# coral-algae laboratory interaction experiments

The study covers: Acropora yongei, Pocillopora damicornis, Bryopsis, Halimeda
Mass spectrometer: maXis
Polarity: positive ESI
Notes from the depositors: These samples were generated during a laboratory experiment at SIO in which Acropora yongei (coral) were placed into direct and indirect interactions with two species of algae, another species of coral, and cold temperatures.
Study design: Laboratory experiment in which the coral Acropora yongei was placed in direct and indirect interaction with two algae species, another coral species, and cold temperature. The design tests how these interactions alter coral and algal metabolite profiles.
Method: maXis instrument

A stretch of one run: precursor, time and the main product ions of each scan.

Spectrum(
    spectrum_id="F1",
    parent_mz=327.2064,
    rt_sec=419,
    masses=np.array([291.911, 259.919, 245.147, 211.148, 195.026, 192.954, 185.109, 184.073, 166.071, 162.949, 156.937, 124.996, 112.988, 104.110]),
    heights=np.array([310, 241, 253, 228, 245, 253, 273, 999, 236, 705, 228, 440, 612, 351])
)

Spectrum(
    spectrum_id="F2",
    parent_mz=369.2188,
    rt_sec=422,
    masses=np.array([300.092, 283.158, 265.152, 209.100, 207.955, 204.117, 175.085, 168.033, 161.968, 154.943, 140.928, 136.927, 123.081, 95.045]),
    heights=np.array([428, 398, 368, 481, 428, 511, 398, 421, 376, 639, 398, 999, 360, 376])
)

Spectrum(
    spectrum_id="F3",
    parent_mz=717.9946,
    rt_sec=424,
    masses=np.array([627.280, 488.307, 467.337, 466.327, 390.264, 389.264, 387.217, 385.229, 385.195, 383.230, 371.249, 356.232, 355.223, 142.029]),
    heights=np.array([113, 191, 212, 999, 145, 558, 134, 238, 122, 150, 228, 166, 549, 139])
)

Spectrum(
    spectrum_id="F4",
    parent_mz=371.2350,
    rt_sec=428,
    masses=np.array([362.848, 359.855, 354.876, 346.279, 319.662, 300.865, 292.917, 277.116, 245.113, 238.167, 188.099, 178.185, 130.024, 129.055]),
    heights=np.array([447, 473, 701, 473, 517, 464, 999, 447, 657, 464, 605, 543, 464, 447])
)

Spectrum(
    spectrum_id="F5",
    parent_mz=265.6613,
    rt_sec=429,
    masses=np.array([255.123, 251.112, 243.968, 205.081, 183.905, 176.969, 157.099, 143.959, 136.929, 135.085, 122.916, 118.924, 101.943, 94.036]),
    heights=np.array([210, 198, 190, 202, 190, 268, 210, 222, 999, 187, 280, 443, 214, 214])
)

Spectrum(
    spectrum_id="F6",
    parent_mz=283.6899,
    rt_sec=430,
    masses=np.array([274.694, 240.098, 237.728, 236.990, 226.917, 220.972, 215.891, 202.017, 185.106, 184.063, 168.067, 136.934, 104.114, 97.068]),
    heights=np.array([772, 613, 693, 590, 636, 885, 636, 693, 590, 590, 772, 999, 976, 659])
)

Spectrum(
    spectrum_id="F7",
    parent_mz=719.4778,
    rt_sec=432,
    masses=np.array([578.969, 457.323, 371.278, 371.211, 370.886, 369.253, 369.221, 360.035, 353.203, 279.111, 246.119, 245.114, 244.106, 184.075]),
    heights=np.array([445, 285, 296, 884, 307, 285, 313, 335, 527, 296, 395, 999, 285, 599])
)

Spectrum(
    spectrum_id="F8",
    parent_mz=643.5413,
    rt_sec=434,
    masses=np.array([641.385, 521.500, 519.488, 518.500, 503.511, 502.497, 501.480, 500.490, 353.209, 332.231, 264.275, 264.012, 262.248, 147.113]),
    heights=np.array([299, 352, 486, 999, 357, 290, 647, 602, 294, 263, 410, 294, 370, 250])
)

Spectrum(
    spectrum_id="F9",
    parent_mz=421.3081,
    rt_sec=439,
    masses=np.array([419.278, 419.213, 406.281, 405.292, 404.287, 403.283, 386.273, 354.231, 349.227, 343.197, 303.213, 268.147, 149.124, 97.855]),
    heights=np.array([120, 108, 150, 108, 560, 999, 112, 114, 116, 118, 138, 132, 124, 120])
)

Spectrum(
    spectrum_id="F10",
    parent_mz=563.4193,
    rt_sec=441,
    masses=np.array([561.389, 417.227, 393.237, 388.263, 387.762, 387.260, 386.758, 386.256, 374.752, 374.255, 255.144, 243.146, 209.120, 197.121]),
    heights=np.array([123, 116, 150, 128, 98, 277, 571, 999, 127, 347, 144, 78, 163, 73])
)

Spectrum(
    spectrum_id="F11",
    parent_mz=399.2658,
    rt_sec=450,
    masses=np.array([343.185, 342.181, 341.180, 323.170, 278.013, 252.099, 241.159, 209.049, 203.209, 179.141, 179.073, 167.068, 153.130, 145.094]),
    heights=np.array([186, 393, 999, 199, 156, 148, 130, 174, 133, 130, 174, 138, 135, 140])
)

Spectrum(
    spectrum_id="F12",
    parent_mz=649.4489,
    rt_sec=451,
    masses=np.array([617.106, 591.399, 521.522, 503.499, 435.151, 422.695, 348.197, 347.201, 336.702, 235.131, 216.995, 202.120, 199.087, 184.071]),
    heights=np.array([208, 208, 437, 389, 228, 212, 287, 472, 232, 216, 240, 232, 220, 999])
)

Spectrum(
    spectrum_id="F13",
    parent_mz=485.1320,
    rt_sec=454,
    masses=np.array([447.127, 443.539, 411.831, 392.835, 345.222, 332.805, 331.678, 317.172, 279.142, 274.893, 232.049, 161.054, 156.082, 139.072]),
    heights=np.array([925, 814, 666, 999, 925, 715, 715, 999, 814, 653, 678, 715, 728, 641])
)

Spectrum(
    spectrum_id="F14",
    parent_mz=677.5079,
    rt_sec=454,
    masses=np.array([617.258, 595.225, 594.202, 578.397, 444.482, 382.747, 370.022, 355.160, 345.233, 317.184, 297.145, 241.842, 184.074, 80.949]),
    heights=np.array([163, 160, 160, 201, 168, 174, 171, 157, 163, 168, 160, 171, 999, 160])
)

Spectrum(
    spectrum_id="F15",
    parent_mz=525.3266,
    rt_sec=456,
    masses=np.array([523.597, 522.599, 419.243, 364.228, 361.188, 346.219, 345.208, 335.153, 326.150, 305.152, 287.130, 254.111, 241.113, 104.104]),
    heights=np.array([449, 562, 209, 212, 181, 242, 999, 292, 291, 463, 226, 176, 221, 197])
)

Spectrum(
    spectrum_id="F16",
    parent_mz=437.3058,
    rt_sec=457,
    masses=np.array([404.288, 403.283, 349.190, 343.266, 342.850, 341.254, 301.261, 240.119, 235.063, 194.102, 193.104, 184.139, 183.126, 93.065]),
    heights=np.array([341, 999, 341, 206, 197, 193, 177, 183, 190, 239, 180, 170, 183, 180])
)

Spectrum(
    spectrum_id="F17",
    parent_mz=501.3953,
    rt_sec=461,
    masses=np.array([451.188, 415.177, 391.238, 339.816, 321.154, 313.209, 295.191, 283.989, 265.150, 243.089, 233.107, 192.079, 121.098, 74.877]),
    heights=np.array([587, 587, 554, 520, 470, 462, 999, 587, 579, 453, 470, 512, 487, 537])
)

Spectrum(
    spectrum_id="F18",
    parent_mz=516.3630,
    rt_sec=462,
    masses=np.array([474.300, 474.294, 473.302, 455.290, 363.117, 342.239, 326.272, 305.236, 201.140, 195.008, 177.025, 176.990, 121.095, 112.047]),
    heights=np.array([171, 228, 999, 249, 156, 153, 153, 186, 159, 162, 156, 561, 177, 180])
)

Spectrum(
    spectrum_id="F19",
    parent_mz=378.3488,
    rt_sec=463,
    masses=np.array([329.203, 312.190, 311.191, 294.182, 293.178, 272.888, 262.260, 247.102, 210.120, 159.089, 155.005, 136.092, 125.986, 98.983]),
    heights=np.array([283, 218, 899, 308, 999, 229, 215, 222, 233, 218, 283, 215, 261, 383])
)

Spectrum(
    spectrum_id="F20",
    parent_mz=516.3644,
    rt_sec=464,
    masses=np.array([474.283, 473.310, 457.226, 401.179, 379.025, 378.333, 333.196, 299.101, 288.095, 261.032, 192.954, 182.035, 176.993, 131.089]),
    heights=np.array([402, 560, 329, 366, 335, 451, 353, 396, 329, 366, 396, 323, 999, 323])
)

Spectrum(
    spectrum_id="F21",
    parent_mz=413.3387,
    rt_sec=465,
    masses=np.array([368.191, 367.193, 331.220, 314.230, 313.241, 313.200, 296.196, 295.190, 270.902, 216.088, 157.019, 143.063, 104.875, 45.028]),
    heights=np.array([584, 678, 485, 432, 333, 555, 467, 999, 374, 310, 339, 310, 327, 304])
)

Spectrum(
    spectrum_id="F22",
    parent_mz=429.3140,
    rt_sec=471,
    masses=np.array([391.206, 361.198, 345.258, 345.184, 344.188, 343.193, 325.191, 318.841, 212.067, 209.058, 195.203, 184.072, 149.099, 113.059]),
    heights=np.array([241, 261, 331, 336, 472, 999, 246, 261, 251, 271, 306, 251, 241, 281])
)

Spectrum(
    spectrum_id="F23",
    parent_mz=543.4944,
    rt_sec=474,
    masses=np.array([540.358, 464.344, 413.037, 337.003, 329.873, 321.228, 291.968, 281.278, 236.162, 225.025, 199.081, 169.045, 149.104, 124.010]),
    heights=np.array([791, 861, 708, 846, 805, 750, 999, 791, 680, 680, 763, 736, 666, 888])
)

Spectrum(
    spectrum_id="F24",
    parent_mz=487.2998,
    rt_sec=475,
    masses=np.array([371.225, 343.192, 335.161, 314.673, 313.975, 312.156, 296.213, 296.149, 284.998, 269.927, 261.135, 238.213, 225.075, 89.062]),
    heights=np.array([659, 638, 627, 659, 691, 584, 595, 999, 723, 712, 638, 606, 584, 680])
)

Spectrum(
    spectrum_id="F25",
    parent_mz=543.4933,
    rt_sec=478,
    masses=np.array([520.306, 500.178, 447.257, 435.495, 415.211, 386.995, 371.248, 369.214, 341.869, 330.973, 241.123, 233.108, 164.986, 156.074]),
    heights=np.array([333, 378, 371, 314, 327, 384, 359, 999, 359, 320, 295, 307, 327, 314])
)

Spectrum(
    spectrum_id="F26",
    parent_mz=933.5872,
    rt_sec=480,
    masses=np.array([657.942, 568.227, 555.249, 554.264, 553.405, 553.255, 538.484, 518.827, 461.769, 453.399, 403.277, 363.276, 306.171, 184.076]),
    heights=np.array([53, 52, 84, 445, 91, 999, 70, 73, 51, 51, 121, 59, 65, 53])
)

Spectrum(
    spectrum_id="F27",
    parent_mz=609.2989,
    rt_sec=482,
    masses=np.array([591.267, 550.267, 531.224, 425.019, 421.224, 416.191, 320.171, 270.215, 253.048, 213.154, 169.095, 161.162, 161.059, 135.006]),
    heights=np.array([985, 666, 999, 612, 759, 653, 626, 612, 612, 612, 679, 666, 706, 679])
)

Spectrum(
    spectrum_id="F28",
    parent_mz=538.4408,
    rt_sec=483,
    masses=np.array([476.805, 451.982, 411.810, 396.945, 395.488, 394.864, 374.133, 350.975, 349.089, 294.925, 184.070, 161.104, 151.021, 104.104]),
    heights=np.array([422, 429, 451, 377, 377, 355, 444, 496, 392, 377, 562, 370, 370, 999])
)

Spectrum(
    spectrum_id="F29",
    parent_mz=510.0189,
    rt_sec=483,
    masses=np.array([453.027, 447.740, 444.821, 435.278, 393.211, 385.837, 351.217, 323.269, 321.884, 319.036, 310.903, 275.173, 272.160, 239.255]),
    heights=np.array([716, 662, 999, 702, 702, 716, 770, 850, 999, 689, 756, 823, 635, 743])
)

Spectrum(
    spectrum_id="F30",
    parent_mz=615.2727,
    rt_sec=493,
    masses=np.array([571.193, 541.773, 541.239, 540.241, 539.238, 432.524, 425.707, 395.702, 364.869, 364.353, 247.048, 239.187, 214.101, 122.020]),
    heights=np.array([259, 281, 400, 259, 999, 275, 302, 346, 275, 275, 259, 270, 265, 292])
)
